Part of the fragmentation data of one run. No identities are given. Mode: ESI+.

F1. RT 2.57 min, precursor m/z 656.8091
  525.1797 6
  526.1832 4
  527.1830 8
  581.2404 25
  582.2423 12
  583.2477 40
  584.2505 3
  637.3063 73
  638.3062 3
  639.3113 100
  640.3141 12
  648.3011 2
  654.3281 11
  656.8082 28

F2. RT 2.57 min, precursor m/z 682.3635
  525.1795 2
  581.2433 12
  637.3054 24
  680.1888 1
  682.3636 100

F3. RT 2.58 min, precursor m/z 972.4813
  525.1797 3
  581.2415 19
  637.3040 100
  638.3123 16
  654.3311 41
  655.3347 6
  972.4799 26

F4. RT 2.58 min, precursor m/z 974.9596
  525.1760 2
  581.2379 15
  637.3032 100
  638.3090 16
  639.3067 5
  640.3126 3
  654.3310 20
  655.3339 3
  659.2857 68
  660.2874 8
  966.4433 4
  974.9600 56

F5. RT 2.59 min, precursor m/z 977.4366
  639.3160 2
  659.2877 100
  660.2890 8
  977.4391 80

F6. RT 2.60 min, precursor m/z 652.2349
  184.0673 3
  184.0781 4
  295.2039 3
  321.2070 5
  532.3393 2
  579.2336 16
  581.2636 14
  635.2922 100
  635.3467 4
  637.3004 8

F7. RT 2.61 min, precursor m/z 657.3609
  527.1835 3
  528.1859 6
  581.2416 6
  582.2444 6
  583.2449 11
  584.2517 29
  637.3036 17
  638.3070 16
  639.3085 7
  640.3149 100
  654.3346 2
  655.3359 2

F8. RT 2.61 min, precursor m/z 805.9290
  525.1925 4
  581.2242 10
  581.2507 4
  581.2602 6
  581.2874 7
  582.2406 5
  637.3076 42
  637.3334 6
  656.2457 6
  656.2885 14
  656.7809 7
  797.4017 50
  797.9171 5
  805.9209 100

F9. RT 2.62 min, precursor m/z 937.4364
  301.1403 39
  637.3085 4
  638.3116 3
  659.2877 100
  937.4399 92

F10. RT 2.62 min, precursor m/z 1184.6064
  119.0850 3
  397.2020 5
  411.1797 3
  531.2737 100
  548.2969 16
  637.3039 5
  1184.5999 51

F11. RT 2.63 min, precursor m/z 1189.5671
  553.2555 100

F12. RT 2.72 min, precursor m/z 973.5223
  525.1785 2
  581.2416 15
  582.2438 12
  583.2473 3
  637.3052 100
  638.3089 90
  639.3112 29
  654.3319 29
  655.3341 26
  656.3343 9

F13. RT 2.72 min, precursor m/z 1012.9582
  376.3089 47
  637.3044 68
  638.3107 46
  654.3354 30
  656.3248 32
  659.2940 76
  659.3170 21
  713.6810 14
  834.4310 19
  974.4196 97
  974.4469 74
  974.9075 76
  974.9332 41
  1012.9493 100

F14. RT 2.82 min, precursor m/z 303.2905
  57.0706 32
  59.0632 52
  89.0620 72
  107.0692 77
  157.0935 42
  182.9820 34
  222.1867 25
  242.9514 13
  268.2007 55
  285.1663 21
  286.1675 29
  286.2057 100

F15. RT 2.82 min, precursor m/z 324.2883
  123.1167 7
  149.0227 100
  149.0950 8
  159.1202 7
  173.1339 7
  187.1417 6
  205.0866 24
  223.1026 13
  247.2437 10
  271.2417 19
  279.1588 71
  289.2552 23
  307.2637 68
  324.2906 27

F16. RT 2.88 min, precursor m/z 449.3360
  59.0632 45
  88.1167 2
  180.1008 1
  227.0241 4
  346.2770 4
  348.2328 24
  389.1988 4
  432.3253 3
  449.3414 100

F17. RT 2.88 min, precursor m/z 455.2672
  321.2093 100
  335.2202 4
  395.2497 23
  414.2669 2
  455.2680 82

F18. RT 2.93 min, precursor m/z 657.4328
  301.1411 100
  379.2814 34
  463.2095 2
  583.2468 3
  584.2499 8
  640.3152 25
  657.4325 33

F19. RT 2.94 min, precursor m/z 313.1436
  59.0650 4
  65.0386 3
  91.0545 72
  121.0284 5
  149.0235 100
  205.0844 28
  212.1329 3
  239.0727 9
  281.2392 3

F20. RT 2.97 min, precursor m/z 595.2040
  59.0625 15
  317.1158 54
  317.1966 5
  403.2060 2
  441.1580 2
  461.1685 3
  488.0516 2
  491.2576 3
  535.1203 6
  535.2067 25
  535.2306 4
  535.2786 4
  559.3218 3
  595.2077 100

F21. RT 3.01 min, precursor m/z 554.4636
  207.0308 10
  223.0615 27
  266.9970 19
  281.0497 23
  297.0809 6
  341.0193 4
  355.0703 70
  371.0996 100
  420.1879 3
  445.1177 2
  519.1420 6
  537.1458 10
  537.4385 6
  554.4601 17

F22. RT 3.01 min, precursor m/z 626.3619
  88.1120 15
  104.1102 2
  184.0711 10
  295.0905 1
  564.2668 4
  626.3560 100

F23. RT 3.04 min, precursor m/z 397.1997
  59.0575 2
  59.0621 4
  113.0604 1
  117.0762 5
  119.0202 2
  119.0840 37
  168.0920 6
  263.1290 31
  284.3026 2
  337.2691 4
  338.1860 2
  380.2919 8
  397.1941 100

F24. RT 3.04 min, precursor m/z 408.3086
  81.0190 10
  94.0264 5
  149.0220 19
  150.0857 5
  178.1185 6
  192.1355 6
  206.1485 7
  221.1743 60
  250.1767 83
  266.1715 33
  362.3055 21
  391.2871 12
  406.2924 19
  408.3057 100

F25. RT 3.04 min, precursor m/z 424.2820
  222.1261 5
  237.1463 25
  239.1431 1
  239.1489 2
  266.1506 10
  282.1481 2
  323.2235 2
  323.2356 3
  389.3177 2
  407.3157 1
  407.3288 6
  422.2595 5
  422.2774 5
  424.2811 100

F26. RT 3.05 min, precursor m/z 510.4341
  71.0884 1
  85.1058 1
  89.0573 5
  125.1048 2
  133.0843 4
  177.1107 4
  184.0764 2
  195.1238 4
  283.1713 3
  299.2867 2
  469.2844 1
  475.3502 2
  493.4104 60
  510.4369 100

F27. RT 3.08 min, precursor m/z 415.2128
  59.0610 7
  88.1135 6
  89.1175 4
  107.0831 7
  119.0840 51
  135.0826 7
  256.9605 4
  292.8730 9
  294.9079 4
  294.9505 6
  348.3096 5
  355.1162 5
  397.3398 13
  415.2156 100

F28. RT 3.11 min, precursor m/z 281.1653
  121.0303 3
  122.0303 3
  123.0349 3
  127.0888 3
  149.0223 58
  150.0262 86
  151.0278 100
  205.0889 4
  206.0931 6
  207.0935 19
  239.1513 5
  281.1643 25

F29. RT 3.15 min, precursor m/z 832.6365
  184.0726 9
  488.2282 3
  488.2923 2
  553.2411 3
  553.2671 3
  554.2635 12
  637.4774 3
  691.5237 3
  772.5037 8
  796.5157 10
  814.5427 32
  815.6047 6
  815.6454 3
  832.6298 100

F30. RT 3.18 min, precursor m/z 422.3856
  89.0596 5
  133.0853 6
  149.0185 3
  195.1216 10
  209.1369 3
  223.1519 3
  323.2200 4
  327.0346 4
  362.1524 3
  381.2209 4
  387.3271 6
  405.2654 4
  405.3542 100
  422.3822 48

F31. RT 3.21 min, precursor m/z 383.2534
  291.2769 5
  301.1413 17
  323.2252 97
  324.2308 5
  365.3235 5
  383.2526 100

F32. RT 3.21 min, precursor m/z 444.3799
  59.0624 34
  185.1135 1
  309.2112 12
  310.2133 23
  323.2272 10
  324.2307 37
  328.2221 1
  383.2457 3
  384.2459 9
  384.2669 3
  426.2595 1
  427.3791 1
  444.3773 100

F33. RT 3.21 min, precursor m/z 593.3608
  89.0552 1
  249.0903 1
  251.0466 5
  301.1465 2
  307.1072 5
  307.1289 2
  363.1715 24
  419.2322 11
  419.2671 2
  475.2897 5
  475.3091 5
  533.1948 1
  576.3472 1
  593.3623 100

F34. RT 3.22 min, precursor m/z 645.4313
  301.0717 4
  301.1400 100
  367.2868 9
  585.3103 3
  585.3893 5

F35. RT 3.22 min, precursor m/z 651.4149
  59.0620 4
  307.2286 2
  307.2470 1
  367.2820 19
  399.2976 10
  477.3280 2
  510.3860 2
  547.2433 2
  577.5101 3
  591.3253 1
  591.5145 4
  633.5435 3
  649.3622 3
  651.4174 100

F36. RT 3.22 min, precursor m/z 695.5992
  59.0626 4
  350.3044 3
  351.3090 100
  580.5369 6
  695.6021 41

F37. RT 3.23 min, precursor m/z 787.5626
  184.0723 2
  309.2108 14
  383.2495 7
  401.2611 3
  443.2683 65
  475.2894 2
  503.2081 3
  607.5038 2
  635.4920 5
  653.5049 7
  667.5254 9
  727.4568 3
  727.5372 29
  787.5618 100

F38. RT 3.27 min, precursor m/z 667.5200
  309.2113 21
  323.2245 27
  329.2451 1
  383.2421 6
  552.4930 1
  607.3962 1
  607.4948 33
  665.3881 1
  667.5150 100

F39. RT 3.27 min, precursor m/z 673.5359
  329.2416 100
  367.2761 15
  389.2487 4
  389.2746 3
  613.5068 17
  673.5355 72

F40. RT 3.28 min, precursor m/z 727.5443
  309.2106 12
  323.2243 12
  383.2466 7
  443.2697 19
  607.4988 21
  664.4284 2
  667.5151 100
  727.5516 6

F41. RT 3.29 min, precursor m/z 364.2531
  71.0855 2
  86.0760 4
  149.0232 10
  150.0304 4
  151.0929 5
  323.2259 100
  328.2980 3
  329.2172 3
  329.2603 9
  329.2946 13
  329.3103 3
  347.1699 2
  347.3088 15
  364.2516 13

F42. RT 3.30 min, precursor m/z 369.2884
  71.0870 2
  88.1100 4
  155.0836 10
  157.0863 3
  197.1331 3
  229.2048 2
  301.1400 9
  309.2582 3
  324.3273 55
  327.0771 8
  369.2898 100

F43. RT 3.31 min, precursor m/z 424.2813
  237.1466 12
  323.2256 100
  341.2340 2
  364.2512 5
  383.2467 12
  383.2888 7
  424.2846 26

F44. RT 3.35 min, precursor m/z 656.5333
  583.2802 3
  639.3174 100
  656.5286 14

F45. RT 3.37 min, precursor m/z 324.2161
  127.0858 3
  139.0099 3
  149.0231 100
  181.0693 7
  205.0837 35
  223.1048 19
  241.0578 4
  241.1227 6
  266.1625 3
  279.0901 10
  279.1602 51
  282.1868 11
  289.2067 3
  307.1573 3

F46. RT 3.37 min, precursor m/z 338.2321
  59.0622 100
  60.0657 15
  60.0822 30
  84.0834 7
  149.0260 4
  212.1380 6
  237.1458 11
  255.1625 7
  256.2609 6
  256.2842 6
  279.1595 9
  280.0974 10
  296.1608 5
  296.1832 6

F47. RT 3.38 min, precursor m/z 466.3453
  59.0628 42
  81.0727 3
  136.0446 3
  207.0332 5
  324.2312 9
  364.2250 4
  406.2386 8
  408.2973 64
  408.3637 3
  425.3300 3
  431.0799 7
  449.1956 3
  449.3841 6
  466.3472 100

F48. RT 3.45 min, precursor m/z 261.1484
  98.9759 100
  99.9771 40
  140.0043 24
  141.0043 21
  158.9946 13
  159.0326 15
  159.9959 13
  160.0490 9
  163.0701 9
  200.9713 10
  201.0293 20
  201.0688 20
  244.1132 54
  244.1573 22

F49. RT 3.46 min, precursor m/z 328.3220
  59.0624 4
  88.1116 7
  98.9803 5
  153.0719 4
  275.1996 4
  283.1586 4
  283.2738 13
  293.2094 8
  310.3153 11
  311.1609 13
  311.2141 8
  311.2377 6
  311.2695 4
  328.3183 100

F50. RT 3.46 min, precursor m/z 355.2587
  59.0619 2
  59.0683 1
  98.9848 2
  103.0717 2
  149.0232 9
  166.0766 2
  199.0743 3
  229.0382 3
  274.2393 3
  294.9970 2
  295.1752 2
  295.1958 8
  339.1817 2
  355.2582 100

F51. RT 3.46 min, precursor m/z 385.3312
  59.0623 7
  88.1105 3
  133.0991 2
  147.1123 2
  159.1192 2
  161.1347 4
  219.1720 2
  231.1674 2
  297.2861 2
  303.1395 3
  367.3239 3
  367.3375 10
  368.3661 15
  385.3336 100

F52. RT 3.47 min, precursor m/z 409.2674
  136.0424 4
  149.0229 71
  149.1321 4
  150.0266 40
  167.0312 10
  168.0361 7
  261.1461 3
  279.1638 5
  280.1720 8
  299.2829 5
  317.2918 4
  349.2416 52
  350.2507 5
  392.2907 100

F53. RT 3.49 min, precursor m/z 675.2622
  285.1333 2
  285.1631 6
  285.1741 11
  397.2841 12
  397.3006 7
  413.2582 5
  484.3792 3
  613.0502 4
  615.2958 4
  631.1992 1
  675.2642 100

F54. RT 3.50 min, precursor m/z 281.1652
  121.0292 3
  122.0319 5
  123.0346 4
  149.0221 55
  150.0264 92
  151.0280 100
  205.0812 4
  206.0885 10
  207.0921 24
  281.1655 32

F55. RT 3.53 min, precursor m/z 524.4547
  59.0625 4
  89.0632 3
  133.0844 9
  177.1018 2
  177.1178 3
  221.1350 2
  283.1790 4
  313.3113 4
  506.4465 4
  507.3235 4
  507.3794 4
  507.4240 50
  507.4532 3
  524.4556 100

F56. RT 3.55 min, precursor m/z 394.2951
  88.1126 2
  116.1409 2
  149.0228 12
  150.0255 17
  151.0266 20
  152.0305 8
  168.0350 3
  169.0378 4
  195.1221 3
  281.1645 3
  282.1613 4
  377.2684 2
  377.3299 6
  394.2993 100

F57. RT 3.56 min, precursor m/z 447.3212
  59.0624 100
  149.0232 14
  165.0866 7
  301.1453 9
  308.9915 8
  341.0172 19
  342.9586 7
  387.2603 31
  387.3230 10
  406.3114 15
  411.2491 8
  429.0876 23
  429.3152 8
  429.3799 15

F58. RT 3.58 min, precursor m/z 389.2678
  69.0714 4
  111.1173 6
  129.0531 16
  130.0557 5
  147.0648 6
  149.0233 100
  167.0341 13
  259.1223 4
  259.1949 5
  260.1928 8
  261.1477 6
  371.3094 7
  372.3181 48
  389.2701 65

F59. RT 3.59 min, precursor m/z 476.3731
  86.0698 25
  86.0952 9
  88.1128 100
  89.0659 8
  133.0843 20
  198.1313 23
  309.2896 14
  371.2375 24
  393.2081 12
  394.2961 8
  399.2456 12
  440.3865 17
  458.3947 22
  459.2813 100

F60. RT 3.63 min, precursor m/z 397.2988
  119.0249 22
  155.0325 61
  173.0328 20
  173.0459 49
  216.9413 35
  231.2070 11
  285.1711 100
  296.2018 22
  314.1835 22
  323.2163 23
  337.1105 30
  337.2391 55
  338.9674 17
  379.3645 14

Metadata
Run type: pooled QC
Method: positive mode QTOF lipidomics
Title: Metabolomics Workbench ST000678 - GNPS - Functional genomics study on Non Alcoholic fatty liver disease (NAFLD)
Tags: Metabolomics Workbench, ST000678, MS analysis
